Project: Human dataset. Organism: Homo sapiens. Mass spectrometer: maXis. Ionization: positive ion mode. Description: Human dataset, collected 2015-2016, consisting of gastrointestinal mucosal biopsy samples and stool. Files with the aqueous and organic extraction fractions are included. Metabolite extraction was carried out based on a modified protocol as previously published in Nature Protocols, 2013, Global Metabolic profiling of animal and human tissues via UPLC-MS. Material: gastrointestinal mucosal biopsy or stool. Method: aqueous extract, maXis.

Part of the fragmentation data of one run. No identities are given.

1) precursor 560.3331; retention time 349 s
peak_list = {133.0860: 100, 177.1117: 60, 102.0665: 42, 144.0750: 33, 146.0922: 27, 221.1378: 24, 124.0777: 23, 168.1086: 18, 188.1023: 17, 131.0704: 14, 349.1889: 12, 159.0990: 12, 190.1198: 11, 178.1136: 10, 481.2665: 10, 435.2142: 9, 120.0852: 8, 166.0901: 8, 199.0919: 8, 232.1293: 8, 174.0730: 8, 138.0210: 8, 525.2849: 8, 139.0507: 8, 155.1000: 8, 437.2362: 8, 132.0777: 7, 331.1656: 7, 138.0358: 7, 199.1262: 7, 111.0744: 7, 139.0300: 7, 394.2025: 7, 381.1882: 7, 482.2574: 7, 173.0738: 7}

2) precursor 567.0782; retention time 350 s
peak_list = {133.0832: 100, 177.1087: 56, 102.0650: 53, 124.0780: 29, 146.0904: 22, 155.0957: 16, 144.0724: 13, 166.0846: 13, 134.0856: 11, 115.0729: 9, 221.1343: 8, 168.1031: 8, 117.0873: 8, 174.0718: 7, 262.1210: 6, 131.0644: 6, 129.1004: 6, 199.0911: 5, 146.0659: 5, 125.0771: 5, 525.2681: 5, 159.0952: 5, 171.1042: 5, 321.1012: 4, 319.1389: 4, 196.0789: 4, 249.0340: 4, 222.1403: 4, 183.0599: 4, 523.2874: 4, 265.1520: 4, 490.9597: 4, 178.1096: 4, 184.0665: 4, 240.0995: 4, 199.1166: 4}

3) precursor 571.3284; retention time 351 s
peak_list = {133.0827: 100, 102.0656: 41, 177.1080: 39, 124.0777: 36, 221.1337: 29, 146.0897: 28, 144.0735: 20, 166.0858: 20, 155.0964: 18, 178.1085: 11, 265.1577: 10, 243.1118: 10, 188.0997: 9, 254.1295: 9, 569.2891: 9, 210.1165: 9, 137.0622: 9, 174.0706: 8, 190.1171: 8, 481.2507: 7, 111.0697: 7, 207.0469: 7, 143.0682: 7, 525.2709: 6, 393.1981: 6, 139.0260: 6, 110.0695: 6, 138.0313: 6, 394.2060: 6, 168.1009: 6, 199.1225: 6, 231.0560: 6, 201.1166: 6, 177.1487: 5, 303.1336: 5, 158.0882: 5}

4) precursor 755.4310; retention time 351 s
peak_list = {133.0835: 100, 177.1069: 86, 129.0985: 60, 136.0728: 52, 144.0740: 43, 124.0786: 42, 168.1026: 40, 120.0788: 39, 221.1341: 37, 188.0989: 33, 102.0641: 32, 146.0891: 31, 155.0953: 30, 110.0692: 28, 159.0853: 26, 215.1308: 25, 183.1457: 25, 131.0658: 24, 166.0868: 23, 201.1186: 22, 704.3015: 22, 199.1141: 20, 227.0912: 19, 217.1368: 18, 226.1024: 18, 143.1184: 18, 216.0916: 18, 327.1895: 18, 197.1236: 17, 245.0751: 17, 130.0594: 16, 210.1052: 16, 277.1056: 16, 505.2293: 16, 485.2771: 15, 175.0917: 15}

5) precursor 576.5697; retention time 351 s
peak_list = {133.0829: 100, 177.1084: 61, 146.0901: 48, 102.0655: 47, 124.0791: 39, 166.0846: 15, 221.1333: 14, 188.0985: 14, 155.0943: 13, 144.0746: 12, 168.1018: 11, 190.1140: 10, 134.0862: 9, 178.1113: 8, 111.0723: 8, 199.0921: 8, 131.0653: 7, 199.1220: 7, 175.0915: 7, 391.1836: 6, 117.0879: 6, 233.1609: 6, 110.0663: 6, 227.0964: 6, 569.2930: 6, 196.0794: 5, 152.0558: 5, 174.0690: 5, 222.1399: 5, 460.2458: 5, 393.2079: 5, 184.0522: 5, 120.0769: 5, 164.1000: 5, 223.1426: 4, 551.2939: 4}

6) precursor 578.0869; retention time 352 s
peak_list = {133.0838: 100, 102.0646: 38, 177.1096: 37, 124.0783: 33, 146.0908: 26, 155.0965: 15, 144.0760: 12, 166.0859: 11, 168.1051: 7, 221.1354: 7, 134.0852: 6, 152.0574: 6, 113.0577: 5, 199.1156: 5, 174.0699: 5, 210.1156: 5, 89.0571: 5, 117.0882: 5, 175.0944: 4, 103.0350: 4, 188.0987: 4, 111.0694: 4, 143.0629: 4, 393.1975: 4, 196.0829: 4, 178.1188: 4, 115.0719: 4, 120.0803: 4, 240.1156: 4, 183.0834: 4, 159.0968: 3, 525.2739: 3, 212.1262: 3, 292.1175: 3, 481.2525: 3, 254.1424: 3}

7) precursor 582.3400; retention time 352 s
peak_list = {133.0833: 100, 177.1093: 54, 102.0655: 50, 124.0785: 43, 144.0745: 24, 166.0846: 24, 146.0901: 18, 221.1350: 17, 155.0973: 16, 188.0978: 12, 305.1485: 11, 199.0877: 11, 196.0808: 10, 131.0607: 10, 393.1990: 10, 134.0855: 10, 117.0899: 9, 525.2744: 7, 120.0762: 7, 138.0316: 7, 135.0949: 7, 137.0567: 6, 175.0894: 6, 168.1026: 6, 229.1142: 6, 111.0725: 6, 179.1005: 6, 438.2336: 6, 199.1148: 6, 201.1153: 5, 203.1246: 5, 210.1094: 5, 240.1058: 5, 569.3040: 5, 213.0887: 5, 254.1376: 5}

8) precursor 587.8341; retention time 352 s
peak_list = {133.0834: 100, 124.0780: 58, 177.1084: 51, 102.0652: 43, 146.0908: 29, 464.2032: 24, 465.2122: 21, 155.0964: 20, 166.0870: 17, 144.0734: 15, 117.0883: 10, 152.0541: 9, 137.0600: 8, 348.2044: 8, 168.1016: 8, 421.2263: 8, 111.0688: 8, 221.1347: 7, 405.1985: 7, 89.0563: 7, 346.1821: 6, 199.1207: 6, 393.2022: 6, 188.0966: 6, 210.1084: 6, 113.0569: 6, 178.1148: 6, 569.3000: 6, 437.2322: 6, 199.0898: 6, 462.1942: 6, 227.1024: 5, 299.1355: 5, 463.1980: 5, 134.0868: 5, 190.1154: 5}

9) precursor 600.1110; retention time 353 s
peak_list = {133.0876: 100, 177.1136: 57, 102.0689: 35, 144.0782: 30, 124.0821: 30, 146.0961: 22, 221.1400: 18, 166.0914: 18, 155.1016: 16, 168.1111: 10, 129.1031: 9, 131.0705: 9, 152.0615: 8, 265.1619: 8, 120.0826: 8, 189.0444: 7, 210.1131: 7, 117.0926: 7, 199.0956: 6, 138.0350: 6, 178.1168: 6, 196.0851: 6, 331.1814: 6, 199.1290: 6, 321.1217: 5, 124.1015: 5, 115.0769: 5, 134.0915: 5, 173.0918: 5, 393.2153: 5, 233.0693: 5, 175.0990: 5, 111.0737: 5, 480.2296: 5, 174.0744: 5, 283.1833: 5}

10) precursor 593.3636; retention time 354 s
peak_list = {133.0878: 100, 177.1149: 51, 124.0809: 48, 146.0960: 32, 102.0686: 28, 144.0780: 20, 221.1420: 18, 175.0955: 13, 131.0687: 12, 168.1075: 11, 188.1051: 10, 155.0995: 9, 466.2297: 9, 437.2431: 9, 393.2135: 8, 199.0935: 8, 465.2019: 8, 166.0925: 8, 130.0533: 7, 117.0927: 7, 299.1404: 7, 287.1494: 7, 174.0830: 7, 210.1173: 7, 178.1157: 7, 407.2251: 7, 257.1278: 7, 560.7944: 7, 305.1657: 6, 147.0417: 6, 111.0765: 6, 467.2263: 6, 201.1276: 6, 137.0646: 6, 464.2219: 6, 179.1225: 6}

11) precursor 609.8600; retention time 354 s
peak_list = {133.0873: 100, 177.1136: 46, 144.0791: 33, 102.0676: 29, 146.0965: 27, 124.0813: 26, 166.0922: 21, 188.1064: 19, 155.0997: 13, 168.1095: 12, 232.1315: 12, 221.1383: 11, 174.0721: 10, 131.0692: 10, 569.3092: 9, 137.0657: 9, 190.1267: 8, 196.0906: 7, 199.1272: 7, 525.2917: 7, 210.1183: 7, 151.0628: 6, 134.0902: 6, 287.1494: 6, 481.2640: 6, 152.0616: 6, 175.0958: 5, 245.1413: 5, 178.1181: 5, 199.0963: 5, 117.0944: 5, 179.1164: 5, 183.0593: 5, 309.1856: 4}

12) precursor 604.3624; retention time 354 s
peak_list = {133.0874: 100, 177.1141: 61, 102.0687: 47, 124.0815: 32, 146.0942: 29, 144.0784: 26, 221.1430: 19, 166.0921: 16, 188.1045: 14, 155.1010: 12, 437.2403: 12, 117.0922: 10, 137.0638: 9, 569.3156: 8, 375.2067: 8, 120.0798: 8, 131.0666: 7, 138.0321: 7, 139.0308: 7, 199.1215: 7, 160.0496: 7, 232.1339: 7, 175.0975: 7, 481.2652: 7, 201.1154: 7, 309.1825: 6, 254.1498: 6, 149.0904: 6, 191.1202: 6, 349.1858: 6, 435.2079: 6, 122.0672: 6, 200.1434: 5, 265.1650: 5, 305.1566: 5, 174.0712: 5}

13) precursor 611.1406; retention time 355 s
peak_list = {133.0917: 100, 177.1191: 75, 102.0717: 67, 124.0859: 56, 146.0986: 30, 221.1467: 21, 144.0819: 18, 155.1048: 17, 166.0959: 17, 168.1128: 14, 111.0778: 9, 196.0946: 9, 178.1213: 8, 159.1065: 7, 134.0949: 7, 152.0667: 7, 131.0736: 7, 199.1008: 7, 393.2224: 7, 115.0804: 6, 175.1024: 6, 117.0981: 6, 137.0677: 6, 210.1211: 6, 139.0397: 6, 113.0640: 5, 283.1915: 5, 569.3401: 5, 437.2451: 5, 481.2768: 4, 218.1030: 4, 287.1543: 4, 240.1199: 4, 463.2727: 4, 182.0638: 4, 132.0831: 4}

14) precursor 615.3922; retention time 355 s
peak_list = {133.0909: 100, 177.1186: 72, 102.0717: 52, 144.0825: 51, 124.0856: 47, 146.1001: 43, 188.1134: 23, 221.1475: 21, 155.1052: 20, 166.0971: 18, 134.0950: 15, 265.1776: 13, 437.2497: 13, 131.0773: 12, 525.3044: 12, 305.1715: 11, 178.1186: 10, 103.0744: 9, 481.2794: 9, 111.0781: 9, 175.1001: 9, 190.1262: 8, 117.0947: 8, 438.2605: 8, 243.1308: 8, 110.0761: 8, 138.0398: 8, 232.1368: 7, 210.1224: 7, 196.0860: 7, 463.2732: 7, 349.1958: 6, 168.1133: 6, 375.2163: 6, 160.0502: 6, 167.0915: 6}

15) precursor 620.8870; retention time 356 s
peak_list = {540.0256: 100, 133.0907: 78, 177.1199: 44, 478.0062: 43, 558.0367: 37, 102.0712: 30, 144.0822: 24, 476.0089: 24, 124.0848: 20, 393.9845: 19, 456.0021: 18, 146.0995: 16, 415.9890: 15, 413.9917: 12, 166.0968: 11, 541.0293: 11, 155.1031: 10, 351.9759: 10, 331.9661: 10, 221.1472: 10, 291.9554: 10, 457.9991: 9, 188.1108: 7, 289.9527: 7, 262.1370: 7, 395.9762: 7, 329.9728: 6, 311.9610: 5, 137.0681: 5, 479.0005: 5, 309.9617: 5, 175.1011: 5, 210.1216: 5, 269.9470: 5, 371.9843: 5, 131.0729: 5}

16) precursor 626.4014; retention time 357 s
peak_list = {133.0911: 100, 177.1193: 100, 623.0560: 81, 102.0713: 61, 124.0862: 37, 144.0816: 36, 624.0554: 34, 146.0985: 27, 166.0956: 23, 155.1049: 21, 168.1128: 19, 188.1097: 13, 569.3395: 13, 221.1455: 12, 131.0740: 12, 129.1084: 11, 541.0285: 11, 137.0680: 10, 481.2877: 10, 117.0933: 10, 178.1213: 9, 437.2497: 9, 190.1299: 8, 622.0618: 8, 393.2283: 7, 210.1255: 7, 183.0664: 7, 159.1038: 7, 479.2603: 7, 199.1335: 7, 478.9978: 6, 111.0790: 6, 477.0084: 6, 435.2319: 6, 559.0489: 6, 243.1317: 6}

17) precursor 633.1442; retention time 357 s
peak_list = {133.0909: 100, 177.1192: 54, 102.0721: 43, 124.0856: 41, 146.0991: 34, 155.1047: 24, 221.1476: 15, 144.0835: 15, 166.0967: 12, 174.0810: 10, 168.1138: 10, 131.0727: 8, 134.0952: 8, 190.1284: 7, 199.1348: 6, 175.1021: 6, 178.1249: 6, 113.0648: 6, 188.1098: 5, 117.0953: 5, 254.1524: 5, 152.0670: 5, 159.1068: 4, 111.0786: 4, 331.1897: 4, 135.1045: 4, 210.1237: 4, 265.1758: 4, 196.0913: 4, 371.2410: 4, 183.0659: 4, 349.1977: 4, 129.1073: 3, 137.0677: 3, 613.3685: 3, 525.3024: 3}

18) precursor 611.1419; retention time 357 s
peak_list = {133.0905: 100, 102.0709: 77, 124.0853: 43, 177.1194: 42, 155.1040: 31, 146.1011: 26, 221.1461: 14, 159.1082: 12, 175.0987: 11, 279.1508: 10, 110.0751: 10, 180.1059: 10, 144.0787: 10, 117.0948: 10, 199.1312: 10, 166.0980: 9, 168.1184: 9, 187.1121: 8, 219.1335: 8, 111.0718: 8, 507.3119: 8, 437.2497: 7, 215.1048: 7, 120.0896: 7, 272.1642: 7, 303.1903: 7, 113.0600: 7, 146.1387: 7, 191.8051: 7, 222.1514: 6, 383.4369: 6, 148.0421: 6, 381.1927: 6, 280.1548: 6, 159.9883: 6, 196.0899: 6}

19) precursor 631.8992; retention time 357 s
peak_list = {133.0914: 100, 177.1189: 51, 124.0857: 35, 102.0716: 31, 146.0995: 20, 155.1041: 20, 144.0827: 15, 166.0965: 13, 168.1128: 12, 175.1039: 11, 221.1465: 10, 188.1118: 7, 178.1216: 7, 134.0950: 6, 117.0964: 6, 111.0795: 5, 115.0811: 5, 199.1299: 5, 138.0380: 4, 190.1303: 4, 131.0712: 4, 265.1740: 4, 159.1063: 4, 113.0653: 3}

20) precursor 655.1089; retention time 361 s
peak_list = {133.0789: 100, 102.0620: 54, 124.0734: 42, 177.1029: 41, 146.0853: 24, 155.0911: 13, 117.0856: 8, 221.1276: 8, 144.0686: 7, 188.0902: 7, 168.0993: 6, 175.0857: 6, 199.1142: 6, 152.0473: 5, 134.0824: 5, 178.1058: 5, 166.0795: 5, 131.0627: 5, 159.0933: 4, 111.0665: 4, 120.0720: 3, 142.0870: 3, 437.2123: 3, 219.1105: 3, 569.2883: 3}

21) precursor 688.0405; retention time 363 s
peak_list = {133.0622: 100, 102.0493: 53, 177.0807: 53, 124.0588: 39, 146.0677: 25, 155.0720: 19, 221.0985: 13, 166.0615: 12, 131.0463: 9, 168.0763: 8, 175.0630: 8, 117.0708: 8, 134.0648: 7, 144.0516: 7, 111.0527: 6, 159.0668: 5, 178.0841: 5, 199.0882: 5, 188.0678: 5, 113.0402: 4, 129.0788: 4, 89.0448: 3, 190.0851: 3, 120.0590: 3, 152.0368: 3}

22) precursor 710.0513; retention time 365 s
peak_list = {133.0626: 100, 177.0814: 56, 102.0495: 39, 124.0592: 36, 146.0684: 27, 155.0719: 21, 221.0990: 11, 144.0517: 11, 134.0650: 8, 166.0607: 8, 168.0775: 8, 188.0693: 7, 117.0703: 7, 175.0648: 6, 178.0851: 6, 131.0453: 6, 111.0523: 5, 190.0873: 4, 199.0881: 4, 113.0389: 4, 265.1179: 4}

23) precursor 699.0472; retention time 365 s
peak_list = {133.0628: 100, 177.0813: 50, 102.0498: 38, 124.0591: 32, 146.0680: 29, 155.0722: 20, 221.0997: 10, 131.0466: 9, 134.0667: 8, 117.0704: 7, 166.0598: 7, 178.0829: 6, 188.0689: 6, 111.0528: 5, 113.0406: 5, 168.0787: 5, 144.0516: 5, 190.0891: 4, 199.0896: 4, 219.0843: 4, 159.0714: 4, 175.0660: 4, 265.1223: 3}

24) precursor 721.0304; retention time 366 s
peak_list = {133.0579: 100, 177.0744: 50, 102.0459: 48, 124.0542: 43, 146.0623: 26, 155.0660: 23, 221.0911: 13, 168.0719: 10, 131.0425: 8, 144.0460: 8, 199.0840: 8, 166.0549: 7, 134.0601: 7, 175.0582: 7, 117.0660: 6, 188.0629: 6, 190.0791: 6, 159.0680: 5, 111.0498: 5, 178.0782: 5, 113.0351: 4, 265.1082: 3, 115.0516: 3}

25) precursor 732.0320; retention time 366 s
peak_list = {133.0576: 100, 177.0744: 60, 124.0546: 44, 102.0459: 43, 146.0625: 28, 155.0666: 18, 221.0907: 13, 144.0461: 12, 166.0548: 11, 168.0713: 11, 131.0408: 8, 134.0600: 7, 117.0664: 7, 175.0584: 6, 199.0830: 6, 210.0712: 5, 178.0774: 5, 265.1057: 4, 188.0628: 4, 113.0351: 4, 159.0667: 4, 111.0493: 4, 219.0747: 4, 190.0782: 4, 115.0510: 3}

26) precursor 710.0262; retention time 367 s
peak_list = {133.0573: 100, 177.0747: 56, 102.0454: 48, 146.0623: 33, 124.0540: 30, 155.0663: 23, 221.0898: 11, 199.0820: 11, 111.0479: 9, 134.0618: 9, 175.0561: 7, 117.0663: 7, 178.0766: 7, 159.0659: 7, 113.0357: 7, 144.0465: 6, 219.0723: 5, 120.0536: 5, 131.0412: 5, 168.0706: 5, 222.0981: 4, 129.0735: 4, 166.0544: 4, 137.0287: 4, 110.0454: 4, 190.0806: 4, 161.0126: 4, 613.7002: 4, 147.0634: 4, 143.0884: 3, 132.0506: 3, 145.0465: 3, 481.1599: 3, 136.0441: 3}

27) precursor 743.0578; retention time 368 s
peak_list = {133.0612: 100, 177.0792: 60, 124.0574: 48, 102.0485: 44, 146.0670: 34, 155.0704: 21, 221.0976: 11, 144.0499: 9, 199.0885: 8, 175.0635: 8, 168.0757: 7, 134.0632: 7, 111.0516: 6, 166.0586: 6, 131.0421: 6, 265.1151: 6, 178.0831: 5, 117.0686: 5, 159.0724: 4, 190.0849: 4, 115.0532: 4, 113.0380: 4, 188.0673: 3}

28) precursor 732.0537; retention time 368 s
peak_list = {133.0610: 100, 102.0486: 53, 177.0795: 49, 124.0573: 41, 155.0701: 25, 146.0664: 22, 175.0642: 10, 117.0711: 10, 168.0758: 9, 221.0981: 8, 113.0382: 8, 178.0812: 8, 131.0458: 7, 199.0880: 7, 134.0662: 6, 144.0500: 6, 166.0604: 5, 190.0827: 5, 159.0698: 5, 265.1133: 4, 115.0518: 4, 188.0713: 4, 120.0565: 3}

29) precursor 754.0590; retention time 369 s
peak_list = {133.0609: 100, 177.0790: 54, 124.0574: 40, 102.0483: 39, 146.0663: 32, 155.0698: 20, 221.0963: 13, 168.0747: 8, 144.0491: 7, 117.0692: 7, 134.0637: 7, 199.0883: 6, 175.0626: 6, 166.0581: 6, 178.0820: 6, 131.0451: 5, 113.0400: 5, 265.1149: 5, 188.0674: 4, 219.0812: 4, 159.0717: 4, 190.0834: 4, 111.0528: 3}

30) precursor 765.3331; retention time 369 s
peak_list = {133.1077: 100, 177.1406: 57, 102.0838: 40, 124.1010: 39, 146.1172: 28, 155.1236: 20, 221.1737: 13, 131.0912: 9, 168.1337: 9, 175.1240: 8, 134.1110: 8, 144.1001: 7, 199.1577: 7, 113.0778: 6, 117.1098: 6, 166.1167: 5, 265.2059: 5, 178.1449: 5, 210.1505: 4, 188.1337: 4, 190.1507: 3, 115.0944: 3}
